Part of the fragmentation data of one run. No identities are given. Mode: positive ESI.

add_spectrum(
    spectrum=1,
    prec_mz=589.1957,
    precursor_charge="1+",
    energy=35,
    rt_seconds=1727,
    msms=[(571.382, 100), (461.239, 74), (295.235, 32), (525.272, 25), (443.244, 22), (487.844, 19), (450.086, 17), (274.308, 16), (570.255, 13), (255.019, 12), (391.271, 12), (447.950, 12), (462.216, 12), (473.240, 12), (497.523, 10), (490.858, 9), (523.391, 9), (442.174, 9), (438.198, 8), (381.090, 8), (413.204, 7), (368.390, 7)]
)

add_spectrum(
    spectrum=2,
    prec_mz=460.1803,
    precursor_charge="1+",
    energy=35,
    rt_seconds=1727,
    msms=[(165.980, 100)]
)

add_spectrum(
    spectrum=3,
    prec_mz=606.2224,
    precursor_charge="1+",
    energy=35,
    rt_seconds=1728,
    msms=[(588.171, 100), (474.136, 61), (312.149, 59), (430.148, 55), (443.352, 54), (473.387, 53), (393.248, 35), (411.156, 24), (498.974, 21), (497.721, 20), (589.314, 18), (371.427, 18), (455.456, 17), (564.015, 16), (396.028, 16), (313.183, 16), (465.149, 16), (246.287, 15), (486.363, 15), (245.137, 14), (255.061, 14), (378.379, 13)]
)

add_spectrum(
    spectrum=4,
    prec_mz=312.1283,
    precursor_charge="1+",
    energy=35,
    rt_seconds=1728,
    msms=[(276.874, 100), (230.946, 23), (248.989, 7), (259.062, 6)]
)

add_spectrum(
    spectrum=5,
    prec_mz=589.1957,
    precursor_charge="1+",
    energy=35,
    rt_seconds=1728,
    msms=[(572.152, 100), (554.081, 99), (504.240, 95), (441.789, 76), (365.413, 75), (572.885, 71), (428.076, 67), (500.056, 57), (461.334, 51), (362.171, 49), (386.413, 49), (501.862, 47), (350.230, 47), (340.238, 45), (412.032, 45), (291.877, 43), (458.265, 41), (304.976, 40), (530.386, 39), (277.206, 39), (258.171, 38), (531.308, 37)]
)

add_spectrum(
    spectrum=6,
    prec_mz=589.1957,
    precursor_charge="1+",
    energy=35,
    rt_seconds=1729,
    msms=[(570.464, 100), (545.397, 87), (460.221, 75), (426.128, 63), (524.355, 59), (562.892, 52), (343.183, 47), (571.499, 37), (470.743, 37), (346.091, 34), (489.058, 32), (328.323, 32), (166.149, 32), (477.581, 32), (580.871, 31), (413.113, 30), (258.144, 30), (449.004, 28), (568.251, 27), (543.130, 26), (174.836, 26), (344.290, 25)]
)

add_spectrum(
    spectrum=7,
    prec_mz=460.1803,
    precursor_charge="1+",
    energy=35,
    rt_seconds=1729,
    msms=[(166.028, 100)]
)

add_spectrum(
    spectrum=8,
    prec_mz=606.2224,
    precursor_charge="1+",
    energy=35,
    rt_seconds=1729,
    msms=[(473.498, 100), (587.420, 47), (475.283, 42), (592.015, 40), (444.356, 35), (350.415, 27), (311.352, 24), (459.257, 24), (402.489, 24), (561.241, 23), (407.772, 21), (445.523, 20), (430.251, 19), (457.785, 19), (531.462, 18), (312.015, 18), (343.226, 18), (308.735, 18), (558.291, 16), (535.904, 15), (465.407, 15), (520.187, 15)]
)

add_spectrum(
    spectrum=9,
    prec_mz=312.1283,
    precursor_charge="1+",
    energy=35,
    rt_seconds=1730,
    msms=[(276.862, 100), (230.941, 22), (248.988, 8), (259.156, 5)]
)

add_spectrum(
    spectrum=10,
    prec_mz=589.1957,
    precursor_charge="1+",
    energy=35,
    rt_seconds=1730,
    msms=[(456.351, 100), (572.177, 97), (571.304, 78), (573.725, 76), (471.234, 73), (428.370, 65), (461.008, 61), (443.273, 55), (423.901, 49), (460.086, 43), (545.625, 41), (347.387, 39), (536.505, 39), (387.374, 36), (555.669, 29), (523.687, 29), (439.279, 29), (485.162, 28), (470.049, 27), (544.012, 27), (462.321, 26), (547.231, 25)]
)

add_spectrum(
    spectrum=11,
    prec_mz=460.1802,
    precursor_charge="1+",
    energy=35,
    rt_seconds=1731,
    msms=[(166.002, 100)]
)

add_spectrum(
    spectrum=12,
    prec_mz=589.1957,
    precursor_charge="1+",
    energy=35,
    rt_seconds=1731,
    msms=[(570.392, 100), (571.374, 81), (385.205, 50), (474.935, 43), (471.475, 37), (572.729, 31), (545.125, 30), (346.372, 27), (261.188, 27), (354.308, 27), (326.317, 26), (388.354, 26), (289.197, 25), (369.160, 25), (535.430, 24), (406.317, 23), (448.490, 22), (442.301, 22), (542.518, 21), (404.130, 21), (459.348, 18), (347.021, 17)]
)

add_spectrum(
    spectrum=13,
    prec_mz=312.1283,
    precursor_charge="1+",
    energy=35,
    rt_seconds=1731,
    msms=[(276.844, 100), (230.961, 24), (249.021, 7), (259.076, 6)]
)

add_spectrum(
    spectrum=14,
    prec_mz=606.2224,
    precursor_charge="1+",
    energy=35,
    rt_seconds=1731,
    msms=[(588.428, 100), (443.210, 73), (395.320, 70), (587.721, 62), (526.382, 60), (312.140, 57), (430.251, 57), (458.456, 56), (325.843, 54), (562.187, 46), (444.203, 44), (260.808, 41), (376.353, 37), (199.077, 37), (334.153, 37), (472.943, 37), (508.135, 36), (459.384, 35), (441.274, 27), (550.935, 25), (454.534, 24), (233.237, 23)]
)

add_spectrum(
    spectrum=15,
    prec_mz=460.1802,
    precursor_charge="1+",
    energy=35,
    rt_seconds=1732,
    msms=[(165.997, 100)]
)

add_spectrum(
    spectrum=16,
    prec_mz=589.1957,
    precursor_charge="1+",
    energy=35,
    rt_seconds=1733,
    msms=[(346.358, 100), (543.003, 92), (571.259, 68), (347.369, 60), (479.964, 48), (539.711, 47), (514.076, 45), (456.167, 45), (432.296, 43), (570.446, 39), (226.053, 38), (473.406, 37), (231.264, 37), (397.367, 36), (294.155, 31), (459.712, 31), (277.120, 27), (525.852, 27), (372.238, 25), (426.485, 24), (497.264, 24), (505.514, 23)]
)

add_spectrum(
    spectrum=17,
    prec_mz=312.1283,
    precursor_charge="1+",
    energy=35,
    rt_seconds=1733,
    msms=[(276.890, 100), (231.115, 19), (248.966, 7), (259.001, 6)]
)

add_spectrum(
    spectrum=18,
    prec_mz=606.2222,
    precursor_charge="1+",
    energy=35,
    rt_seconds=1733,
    msms=[(587.352, 100), (395.270, 83), (596.814, 69), (593.275, 67), (473.151, 67), (548.300, 44), (474.147, 36), (485.234, 34), (392.763, 30), (508.462, 30), (588.291, 29), (526.791, 28), (443.339, 27), (362.389, 24), (430.433, 23), (444.080, 23), (225.051, 22), (313.231, 22), (343.196, 22), (408.253, 21), (459.373, 21), (338.055, 19)]
)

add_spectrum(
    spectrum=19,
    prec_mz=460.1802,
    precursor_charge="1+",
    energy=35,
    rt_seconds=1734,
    msms=[(165.990, 100)]
)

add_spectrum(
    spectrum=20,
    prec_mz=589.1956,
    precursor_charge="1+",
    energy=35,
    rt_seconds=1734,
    msms=[(571.467, 100), (346.377, 94), (523.417, 77), (570.281, 77), (413.342, 75), (436.420, 60), (525.224, 58), (279.214, 51), (579.634, 48), (475.262, 45), (347.272, 41), (441.234, 36), (307.246, 36), (356.438, 35), (276.923, 34), (219.118, 33), (470.009, 33), (387.684, 32), (423.883, 32), (545.534, 30), (244.193, 29), (295.161, 25)]
)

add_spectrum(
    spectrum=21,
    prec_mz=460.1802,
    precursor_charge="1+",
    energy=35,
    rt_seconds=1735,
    msms=[(166.038, 100), (167.133, 73), (314.155, 57), (438.062, 9), (443.208, 8), (213.024, 6)]
)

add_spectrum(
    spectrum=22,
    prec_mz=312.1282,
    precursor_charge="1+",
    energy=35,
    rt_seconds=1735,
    msms=[(276.888, 100), (230.926, 24), (249.046, 9), (259.068, 6)]
)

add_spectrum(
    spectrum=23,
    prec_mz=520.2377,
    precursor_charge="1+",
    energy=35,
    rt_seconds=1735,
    msms=[(166.055, 100), (298.170, 5)]
)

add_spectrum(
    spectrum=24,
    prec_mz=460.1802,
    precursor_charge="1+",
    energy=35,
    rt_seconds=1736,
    msms=[(166.017, 100)]
)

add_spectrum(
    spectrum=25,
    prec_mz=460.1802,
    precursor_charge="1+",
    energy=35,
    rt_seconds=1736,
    msms=[(166.004, 100), (167.129, 72), (314.095, 25), (443.098, 14), (438.062, 6)]
)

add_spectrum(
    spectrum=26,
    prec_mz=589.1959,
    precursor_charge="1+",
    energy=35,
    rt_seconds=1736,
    msms=[(424.999, 100), (571.238, 97), (457.059, 83), (415.948, 66), (229.150, 62), (242.863, 62), (172.195, 58), (412.413, 52), (465.446, 49), (291.989, 49), (513.223, 47), (381.063, 44), (542.782, 41), (443.306, 37), (545.430, 36), (347.325, 35), (413.166, 35), (361.211, 35), (441.276, 34), (471.122, 34), (544.482, 29), (336.976, 29)]
)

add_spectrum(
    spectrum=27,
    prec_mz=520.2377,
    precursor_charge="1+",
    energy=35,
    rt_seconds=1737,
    msms=[(166.020, 100), (298.184, 5)]
)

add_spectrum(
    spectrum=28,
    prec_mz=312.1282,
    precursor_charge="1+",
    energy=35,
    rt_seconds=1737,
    msms=[(276.931, 100), (230.946, 25), (276.265, 9), (248.990, 8), (259.057, 6)]
)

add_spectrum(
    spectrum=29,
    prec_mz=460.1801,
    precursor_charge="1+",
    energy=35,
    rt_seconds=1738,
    msms=[(166.022, 100)]
)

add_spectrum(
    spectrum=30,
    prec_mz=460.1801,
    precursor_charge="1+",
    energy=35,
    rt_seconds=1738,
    msms=[(166.029, 100), (167.091, 82), (314.150, 19), (443.277, 10), (415.207, 4)]
)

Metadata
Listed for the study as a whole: Petroselinum crispum, blank sample
Instrument: LTQ-FT (Thermo Fisher Scientific)
Sample: cultivar: Paramount; treatment: cultivation shelf grown, 34S labeled; tissue: shoot; organism: Petroselinum crispum
Study: LC-MS analysis of parsley
